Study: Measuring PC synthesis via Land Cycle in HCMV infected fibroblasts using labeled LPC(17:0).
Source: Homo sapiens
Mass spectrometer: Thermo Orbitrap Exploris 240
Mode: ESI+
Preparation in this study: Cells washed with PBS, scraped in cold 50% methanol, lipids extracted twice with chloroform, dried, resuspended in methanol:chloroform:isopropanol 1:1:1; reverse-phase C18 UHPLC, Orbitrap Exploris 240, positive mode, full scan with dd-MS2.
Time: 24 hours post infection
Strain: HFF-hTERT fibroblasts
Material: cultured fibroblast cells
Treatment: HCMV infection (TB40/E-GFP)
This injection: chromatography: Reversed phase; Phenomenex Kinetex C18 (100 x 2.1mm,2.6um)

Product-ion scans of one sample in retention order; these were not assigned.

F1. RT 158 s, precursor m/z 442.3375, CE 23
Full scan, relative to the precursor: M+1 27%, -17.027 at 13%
m/z	INTENSITY
66.9688	89
131.0496	89
193.1451	90
282.3268	100

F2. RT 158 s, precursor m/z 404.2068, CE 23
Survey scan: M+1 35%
m/z	INTENSITY
58.1824	98
59.5612	86
66.1215	90
91.4298	82
92.5351	83
116.3616	85
122.3996	90
171.2194	100
348.9753	93
389.6162	94

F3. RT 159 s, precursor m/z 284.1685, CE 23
m/z	INTENSITY
98.0627	14
185.1028	13
215.9404	12
228.9650	23
284.1691	100

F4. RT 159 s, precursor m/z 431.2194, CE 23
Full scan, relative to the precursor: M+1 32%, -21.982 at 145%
m/z	INTENSITY
137.8735	10
228.9706	12
361.0260	21
413.3012	12
419.2640	10
431.2187	100

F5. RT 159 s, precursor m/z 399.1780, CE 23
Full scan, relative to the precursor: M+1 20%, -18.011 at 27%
m/z	INTENSITY
81.1054	3
126.0469	3
127.0097	3
129.9077	3
166.9259	3
218.8204	3
259.8724	3
399.1777	100

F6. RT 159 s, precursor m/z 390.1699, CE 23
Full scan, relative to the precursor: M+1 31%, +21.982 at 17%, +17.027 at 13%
m/z	INTENSITY
88.0258	80
114.0711	76
228.9651	100
268.0972	80
337.1292	63

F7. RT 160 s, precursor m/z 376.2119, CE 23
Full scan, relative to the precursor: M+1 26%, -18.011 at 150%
m/z	INTENSITY
134.0459	38
159.8073	35
200.8347	29
219.8344	30
228.9679	100
330.6754	33

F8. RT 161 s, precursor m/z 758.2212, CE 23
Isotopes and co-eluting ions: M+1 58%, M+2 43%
m/z	INTENSITY
149.0450	12
239.0958	16
281.0508	54
299.0616	100
341.0175	18
355.0694	43
359.0284	29
415.0364	49
429.0881	55
503.1071	55

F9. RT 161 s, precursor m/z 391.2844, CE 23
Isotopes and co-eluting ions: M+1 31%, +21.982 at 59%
m/z	INTENSITY
70.0268	63
74.9646	65
80.9480	100
132.8974	63
213.8661	75
329.6623	67

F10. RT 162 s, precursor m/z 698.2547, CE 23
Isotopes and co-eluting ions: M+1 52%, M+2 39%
m/z	INTENSITY
202.0894	100
221.0846	79
253.8184	57
295.1040	62
353.3236	62

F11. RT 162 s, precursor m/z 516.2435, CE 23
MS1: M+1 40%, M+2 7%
m/z	INTENSITY
62.9696	1
80.9477	2
108.8845	1
142.1070	1
145.1613	1
228.9622	1
319.9634	1
459.1742	1
481.8361	1
516.2427	100

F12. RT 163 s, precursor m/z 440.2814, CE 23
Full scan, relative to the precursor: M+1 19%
m/z	INTENSITY
65.9237	42
92.9137	44
188.1426	40
311.1304	100
417.2202	45

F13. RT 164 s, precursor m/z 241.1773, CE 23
m/z	INTENSITY
63.9303	6
84.9324	6
86.0987	5
91.1150	6
103.0801	6
111.9147	6
186.9768	6
193.8784	6
241.1775	100

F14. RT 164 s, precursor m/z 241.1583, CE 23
m/z	INTENSITY
81.9112	21
95.0632	24
141.9699	22
202.0895	43
204.1370	22
228.9701	25
241.1586	100

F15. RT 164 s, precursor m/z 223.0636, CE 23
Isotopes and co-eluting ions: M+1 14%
m/z	INTENSITY
145.0648	10
207.0324	13
214.9962	7
223.0635	100

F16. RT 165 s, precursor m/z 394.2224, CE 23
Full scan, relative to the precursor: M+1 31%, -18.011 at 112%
m/z	INTENSITY
58.3256	41
135.1948	39
152.9042	50
159.7454	47
202.0659	100

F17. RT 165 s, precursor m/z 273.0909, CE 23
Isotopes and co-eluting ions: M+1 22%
m/z	INTENSITY
273.0911	100
273.1686	4
273.1856	14
273.2215	8

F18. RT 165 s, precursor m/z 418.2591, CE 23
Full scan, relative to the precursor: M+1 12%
m/z	INTENSITY
202.0659	76
202.0893	100
232.8524	57
240.1690	48
354.3842	61

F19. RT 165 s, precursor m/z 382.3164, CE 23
m/z	INTENSITY
52.3156	89
65.8151	89
67.1904	75
67.6330	80
128.1937	91
138.2661	100
145.6248	80
177.3536	83
208.0629	83

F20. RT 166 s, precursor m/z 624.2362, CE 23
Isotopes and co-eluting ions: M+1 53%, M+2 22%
m/z	INTENSITY
80.8902	100
85.8797	83
153.8339	77
170.9776	91
310.2446	83
392.8383	100
569.9423	89

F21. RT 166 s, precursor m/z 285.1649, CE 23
m/z	INTENSITY
61.0246	11
76.8734	11
102.1293	11
104.8605	11
186.1364	13
235.9054	11
238.8348	13
285.1653	100

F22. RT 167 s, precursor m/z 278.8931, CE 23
m/z	INTENSITY
202.0893	100
228.9685	51

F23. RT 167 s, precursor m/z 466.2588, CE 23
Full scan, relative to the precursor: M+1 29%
m/z	INTENSITY
54.0221	91
66.1093	87
102.7670	87
263.5736	85
309.5431	90
313.5899	96
365.4103	100
379.4621	79
380.5018	78

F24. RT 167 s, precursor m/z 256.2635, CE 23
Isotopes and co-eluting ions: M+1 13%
m/z	INTENSITY
256.2631	100

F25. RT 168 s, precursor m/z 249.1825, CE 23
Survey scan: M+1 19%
m/z	INTENSITY
62.0136	2
62.0425	2
128.1214	3
249.1828	100

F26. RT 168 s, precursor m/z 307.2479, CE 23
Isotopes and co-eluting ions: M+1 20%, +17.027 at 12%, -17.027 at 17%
m/z	INTENSITY
57.4599	52
69.1915	48
77.4771	60
84.8280	64
88.3185	62
106.4095	54
228.9660	100
294.7491	55
301.1990	59

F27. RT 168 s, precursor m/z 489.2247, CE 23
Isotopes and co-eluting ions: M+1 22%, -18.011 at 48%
m/z	INTENSITY
95.0299	7
112.1346	7
202.0895	15
213.8188	6
489.2241	100

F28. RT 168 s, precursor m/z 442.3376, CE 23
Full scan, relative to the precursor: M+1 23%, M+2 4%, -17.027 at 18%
m/z	INTENSITY
77.0163	16
80.9481	17
94.9726	16
202.0774	100
218.9453	17
228.9690	23
254.0712	17
316.0995	17
331.7021	17

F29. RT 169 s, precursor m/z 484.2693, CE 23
m/z	INTENSITY
156.9036	22
202.0780	100
228.9688	21
237.2332	20
241.9751	23
322.7552	18
388.2155	20
423.4705	18
484.2758	24

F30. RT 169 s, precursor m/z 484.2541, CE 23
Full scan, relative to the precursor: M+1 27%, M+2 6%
m/z	INTENSITY
68.0968	23
74.9623	18
149.8865	17
158.9516	24
202.0779	100
286.8786	21
312.2188	17
343.7022	17

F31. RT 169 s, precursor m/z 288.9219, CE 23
m/z	INTENSITY
90.9768	25
202.0779	100
203.0820	21
256.2630	24

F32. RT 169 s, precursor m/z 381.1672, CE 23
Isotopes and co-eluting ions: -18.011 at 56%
m/z	INTENSITY
84.9328	7
202.0779	27
223.0911	6
299.7321	7
311.8314	6
356.3861	6
381.1689	100

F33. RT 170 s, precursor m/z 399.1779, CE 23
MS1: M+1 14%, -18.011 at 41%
m/z	INTENSITY
62.9297	3
167.9695	3
202.0775	24
374.2875	3
399.1774	100

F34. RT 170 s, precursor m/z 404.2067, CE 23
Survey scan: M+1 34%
m/z	INTENSITY
60.0173	12
104.0916	15
168.8693	13
175.8647	15
202.0779	100
224.8280	13
260.9204	13
286.8073	14
289.1267	14
356.1146	15

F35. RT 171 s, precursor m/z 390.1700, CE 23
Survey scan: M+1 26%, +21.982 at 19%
m/z	INTENSITY
50.9833	73
74.9461	70
80.9478	85
105.0334	100
197.9565	81
214.0063	59
228.9712	82
267.9956	71
268.0975	94
307.2670	83

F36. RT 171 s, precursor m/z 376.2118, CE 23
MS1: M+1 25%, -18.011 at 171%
m/z	INTENSITY
51.9050	43
83.0733	36
97.1312	43
228.9640	100
351.1639	40

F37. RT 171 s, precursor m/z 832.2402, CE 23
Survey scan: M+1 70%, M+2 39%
m/z	INTENSITY
221.0844	18
225.0427	8
239.0954	18
281.0507	21
299.0620	16
355.0698	100
415.0384	13
429.0895	26
556.5804	10
727.9666	9

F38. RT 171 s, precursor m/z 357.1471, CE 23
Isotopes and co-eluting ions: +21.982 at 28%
m/z	INTENSITY
88.0655	11
113.0258	10
202.0894	21
202.9168	10
357.1464	100

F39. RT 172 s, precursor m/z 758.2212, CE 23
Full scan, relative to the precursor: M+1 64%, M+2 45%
m/z	INTENSITY
80.9480	11
149.0452	11
239.0951	20
281.0515	37
299.0616	100
355.0700	41
359.0283	40
415.0361	45
429.0888	65
503.1083	57

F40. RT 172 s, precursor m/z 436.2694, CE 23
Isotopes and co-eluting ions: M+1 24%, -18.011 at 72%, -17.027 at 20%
m/z	INTENSITY
58.9371	100
134.9263	86
228.9616	85
374.1413	88

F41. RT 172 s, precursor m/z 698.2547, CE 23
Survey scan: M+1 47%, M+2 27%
m/z	INTENSITY
107.0200	57
118.1035	52
228.9696	77
239.0951	100
369.1211	85
406.7944	50
574.9501	55

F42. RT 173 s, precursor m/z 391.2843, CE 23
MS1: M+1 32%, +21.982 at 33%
m/z	INTENSITY
67.0552	58
140.0717	59
202.0894	100
231.9906	57
258.9271	58
316.7828	49
355.0722	60

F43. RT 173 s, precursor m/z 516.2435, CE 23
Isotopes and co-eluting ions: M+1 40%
m/z	INTENSITY
80.9481	1
145.0927	1
155.0569	1
225.9521	1
228.9666	2
334.9023	1
442.0762	1
516.2428	100

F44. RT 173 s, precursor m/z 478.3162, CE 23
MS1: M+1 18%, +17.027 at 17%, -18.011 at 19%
m/z	INTENSITY
54.0687	52
54.0704	50
69.9411	43
133.1489	56
152.9473	48
202.0893	100
228.9620	45

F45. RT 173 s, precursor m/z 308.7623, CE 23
m/z	INTENSITY
80.9481	58
95.9456	48
102.0483	48
171.7893	50
202.0894	100
231.1177	83
240.8970	52
271.0555	51

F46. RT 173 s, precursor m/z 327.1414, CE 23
m/z	INTENSITY
59.9566	6
97.0676	6
134.1180	6
144.9925	6
200.7871	6
202.0893	10
327.1408	100

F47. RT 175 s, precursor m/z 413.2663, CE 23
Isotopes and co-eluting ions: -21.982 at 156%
m/z	INTENSITY
138.1386	14
223.8657	15
273.8983	15
288.7831	13
289.7519	13
314.9323	13
413.2645	100

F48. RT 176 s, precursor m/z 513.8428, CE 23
m/z	INTENSITY
81.9312	65
93.0600	61
138.8900	75
198.0098	66
228.9623	100
392.0143	64

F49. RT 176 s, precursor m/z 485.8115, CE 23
m/z	INTENSITY
71.9176	44
79.9695	49
106.0415	47
114.0734	44
128.0621	55
180.8223	46
202.0895	100
247.9529	48
270.7079	49
282.7134	48

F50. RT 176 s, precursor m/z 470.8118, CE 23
m/z	INTENSITY
101.9666	82
112.0379	99
113.9419	86
167.2064	100
290.1284	89

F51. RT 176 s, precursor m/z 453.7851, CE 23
m/z	INTENSITY
95.1329	87
151.1383	79
185.2392	80
226.2618	100
290.9763	97
366.9934	86

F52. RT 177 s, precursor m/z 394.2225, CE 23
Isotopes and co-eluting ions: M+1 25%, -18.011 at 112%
m/z	INTENSITY
50.0564	49
111.9373	52
133.8656	47
228.9627	100

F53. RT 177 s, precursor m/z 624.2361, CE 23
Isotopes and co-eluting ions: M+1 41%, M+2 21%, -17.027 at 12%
m/z	INTENSITY
94.9292	66
176.9776	64
228.9652	100
261.2558	83
302.7167	69
344.1862	69
393.7640	69
403.8531	72
405.8437	73
573.5284	69

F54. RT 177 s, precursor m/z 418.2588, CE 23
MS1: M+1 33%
m/z	INTENSITY
84.0136	58
172.8748	60
202.0895	100

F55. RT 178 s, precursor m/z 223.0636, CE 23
m/z	INTENSITY
191.9704	10
219.7898	9
223.0637	100

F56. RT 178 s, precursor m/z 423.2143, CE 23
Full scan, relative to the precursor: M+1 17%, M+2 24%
m/z	INTENSITY
73.1020	8
107.1116	8
126.1161	9
329.3868	9
373.3381	8
423.2132	100

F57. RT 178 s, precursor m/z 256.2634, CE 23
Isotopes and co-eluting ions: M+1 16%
m/z	INTENSITY
256.2633	100

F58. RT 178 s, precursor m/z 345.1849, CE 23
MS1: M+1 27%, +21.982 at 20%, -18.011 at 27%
m/z	INTENSITY
87.0436	62
133.1610	63
172.8184	60
180.7830	66
202.0893	100
216.8811	64

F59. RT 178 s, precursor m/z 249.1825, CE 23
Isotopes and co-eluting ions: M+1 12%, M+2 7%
m/z	INTENSITY
80.9480	9
119.9568	6
218.2161	6
231.1724	7
249.1832	100

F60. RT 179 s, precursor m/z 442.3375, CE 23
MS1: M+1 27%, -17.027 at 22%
m/z	INTENSITY
51.0682	45
122.8577	47
202.0894	100
315.2887	41
419.2393	48

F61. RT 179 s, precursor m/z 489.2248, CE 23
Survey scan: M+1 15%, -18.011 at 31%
m/z	INTENSITY
69.0039	6
86.0967	8
151.9138	7
281.0548	7
383.8887	8
489.2244	100

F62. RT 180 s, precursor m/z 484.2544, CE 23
m/z	INTENSITY
122.0163	82
141.0770	100
208.1546	85
244.8046	78
252.2742	85
285.9792	87
323.6699	83

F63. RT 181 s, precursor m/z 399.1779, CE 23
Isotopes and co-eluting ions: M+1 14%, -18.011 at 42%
m/z	INTENSITY
54.9863	3
63.0958	3
75.9719	3
80.9477	4
110.9353	3
120.0751	3
178.9506	3
253.0815	4
268.8618	3
399.1775	100

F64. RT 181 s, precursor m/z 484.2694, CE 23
m/z	INTENSITY
111.1333	80
246.7522	70
280.8655	81
302.8294	70
484.2762	100

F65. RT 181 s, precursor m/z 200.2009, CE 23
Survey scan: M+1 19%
m/z	INTENSITY
88.0756	1
200.2008	100

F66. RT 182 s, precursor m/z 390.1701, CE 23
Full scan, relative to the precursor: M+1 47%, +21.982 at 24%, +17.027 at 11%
m/z	INTENSITY
56.8922	73
80.9478	72
268.0969	100
335.3220	67
343.3380	69

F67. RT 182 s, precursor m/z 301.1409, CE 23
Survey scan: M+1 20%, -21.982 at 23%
m/z	INTENSITY
164.0280	5
301.1413	100

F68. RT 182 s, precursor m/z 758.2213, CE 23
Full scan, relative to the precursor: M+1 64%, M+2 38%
m/z	INTENSITY
80.9479	15
221.0848	13
239.0949	16
281.0508	37
299.0612	100
355.0703	36
359.0289	33
415.0370	32
429.0891	56
503.1060	53

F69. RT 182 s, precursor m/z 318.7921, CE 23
m/z	INTENSITY
80.0476	80
145.8119	87
228.9703	93
273.0106	100
273.0788	82

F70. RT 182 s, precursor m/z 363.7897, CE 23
m/z	INTENSITY
80.9915	19
101.9307	22
143.1032	21
203.0862	100
209.7732	21
298.9433	19
317.2275	29
318.7917	46
320.2668	21
360.8379	20

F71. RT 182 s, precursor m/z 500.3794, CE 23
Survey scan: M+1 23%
m/z	INTENSITY
88.9787	77
135.8808	82
152.0257	83
303.0607	100
431.2577	82
482.3825	89

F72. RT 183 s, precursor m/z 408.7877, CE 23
m/z	INTENSITY
54.9593	79
93.0012	75
164.9692	90
228.9655	87
254.2296	82
266.7296	100
275.0899	80

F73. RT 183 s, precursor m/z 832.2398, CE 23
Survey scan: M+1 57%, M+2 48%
m/z	INTENSITY
200.0613	9
202.0894	15
208.2547	9
221.0841	12
239.0956	8
281.0521	12
299.0620	25
350.9017	10
355.0696	100
429.0891	19

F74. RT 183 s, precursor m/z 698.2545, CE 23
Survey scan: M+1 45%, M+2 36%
m/z	INTENSITY
80.9478	66
144.0335	49
146.8567	50
148.9252	50
150.9804	53
228.9670	62
246.1591	53
280.0656	48
295.1034	100
673.2607	49

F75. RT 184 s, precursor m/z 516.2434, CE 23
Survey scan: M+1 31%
m/z	INTENSITY
65.9614	1
115.1332	1
202.0777	7
511.5304	1
516.2431	100

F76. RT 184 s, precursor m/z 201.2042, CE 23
m/z	INTENSITY
67.9470	1
201.2044	100

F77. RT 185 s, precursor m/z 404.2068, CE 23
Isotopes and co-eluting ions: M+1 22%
m/z	INTENSITY
54.3009	15
56.4780	17
66.8387	15
70.3442	16
76.6212	19
78.1090	17
158.7025	15
194.3302	17
202.0781	100
220.5259	17

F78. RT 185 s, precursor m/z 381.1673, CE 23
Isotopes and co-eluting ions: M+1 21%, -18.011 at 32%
m/z	INTENSITY
83.9567	7
184.8328	6
199.7833	6
202.0779	41
228.9631	9
256.0477	7
306.8865	5
381.1675	100

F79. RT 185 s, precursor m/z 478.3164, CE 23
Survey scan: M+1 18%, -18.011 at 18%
m/z	INTENSITY
173.9865	16
202.0776	100
203.0828	18
280.8412	18

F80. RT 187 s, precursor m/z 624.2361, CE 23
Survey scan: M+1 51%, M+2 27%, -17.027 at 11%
m/z	INTENSITY
185.0339	74
228.9654	100
318.3051	69
318.9612	84
356.1805	68
488.6554	70
520.6646	75

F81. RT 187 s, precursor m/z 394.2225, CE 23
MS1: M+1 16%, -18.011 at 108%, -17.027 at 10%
m/z	INTENSITY
95.9331	43
126.8381	40
151.0235	46
167.9471	45
180.2077	48
219.8953	44
228.9594	100
228.9733	88
370.7931	49

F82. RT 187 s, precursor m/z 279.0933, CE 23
m/z	INTENSITY
80.9480	12
160.8009	7
182.9640	8
228.9676	9
261.9716	7
271.7353	7
279.0930	100

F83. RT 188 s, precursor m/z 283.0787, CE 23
m/z	INTENSITY
100.9251	6
283.0785	100

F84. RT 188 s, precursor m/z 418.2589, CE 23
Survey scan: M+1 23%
m/z	INTENSITY
77.9838	45
97.0961	50
107.1133	56
110.0300	49
131.1184	44
158.9877	43
204.8176	53
228.9628	100
378.1440	53

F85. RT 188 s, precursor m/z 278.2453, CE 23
m/z	INTENSITY
90.9102	45
138.0532	51
158.8489	48
278.2470	100

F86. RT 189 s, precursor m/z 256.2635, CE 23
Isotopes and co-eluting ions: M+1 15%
m/z	INTENSITY
256.2632	100

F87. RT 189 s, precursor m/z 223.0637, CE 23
m/z	INTENSITY
51.0662	9
52.9108	8
58.9646	9
70.0720	9
75.8986	9
155.1274	9
188.8882	8
194.9921	8
202.0894	20
223.0633	100

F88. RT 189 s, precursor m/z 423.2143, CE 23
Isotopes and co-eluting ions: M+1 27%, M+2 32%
m/z	INTENSITY
76.0473	6
145.1432	6
157.8182	6
306.2798	6
405.1934	6
423.2137	100

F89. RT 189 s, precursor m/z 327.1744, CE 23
m/z	INTENSITY
67.0567	55
118.0816	49
327.1747	100

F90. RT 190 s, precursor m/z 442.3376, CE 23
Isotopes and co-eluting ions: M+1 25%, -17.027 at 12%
m/z	INTENSITY
76.8879	96
83.8917	100
86.9593	84
120.8426	84
152.8810	78
154.1437	78
196.2123	85

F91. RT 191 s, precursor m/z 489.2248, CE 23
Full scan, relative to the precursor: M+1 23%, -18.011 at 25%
m/z	INTENSITY
105.0980	6
119.0078	6
125.0864	6
345.9419	5
392.4313	6
397.3135	6
489.2243	100

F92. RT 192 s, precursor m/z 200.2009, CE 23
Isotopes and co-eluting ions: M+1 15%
m/z	INTENSITY
88.0757	1
200.2009	100

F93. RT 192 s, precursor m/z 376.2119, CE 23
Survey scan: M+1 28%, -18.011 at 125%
m/z	INTENSITY
50.0378	91
54.0509	92
59.8916	94
135.9380	100
299.8260	93

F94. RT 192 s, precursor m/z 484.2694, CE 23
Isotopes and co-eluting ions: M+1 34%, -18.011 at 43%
m/z	INTENSITY
114.9790	95
118.0059	86
155.1105	100
262.8686	86
356.1966	92
433.7584	100

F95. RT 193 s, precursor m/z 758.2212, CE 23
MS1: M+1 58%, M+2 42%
m/z	INTENSITY
80.9479	14
149.0451	12
239.0952	17
281.0507	34
299.0617	100
355.0693	40
359.0283	38
415.0365	34
429.0878	52
503.1082	56

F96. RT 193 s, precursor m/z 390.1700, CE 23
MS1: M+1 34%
m/z	INTENSITY
50.0191	62
76.0293	53
82.0382	54
103.9507	64
130.9621	58
228.9672	100
291.0762	57

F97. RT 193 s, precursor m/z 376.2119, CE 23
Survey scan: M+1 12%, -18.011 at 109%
m/z	INTENSITY
61.9093	50
136.8628	55
202.0894	100
228.9630	76
240.2881	57

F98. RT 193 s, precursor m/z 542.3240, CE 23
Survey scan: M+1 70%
m/z	INTENSITY
57.9317	6
68.0940	7
184.0733	100
207.1305	9
344.0676	7

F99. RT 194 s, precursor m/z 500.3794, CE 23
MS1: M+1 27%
m/z	INTENSITY
62.3870	51
64.4182	52
101.4383	54
129.6574	49
134.3093	47
214.6339	55
228.9596	96
228.9732	100
296.6447	48
335.5061	55

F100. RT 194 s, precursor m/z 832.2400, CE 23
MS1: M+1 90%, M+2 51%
m/z	INTENSITY
202.0893	15
221.0850	12
228.9702	15
239.0947	10
281.0512	13
299.0619	32
355.0699	100
415.0375	12
429.0905	14
591.9787	10
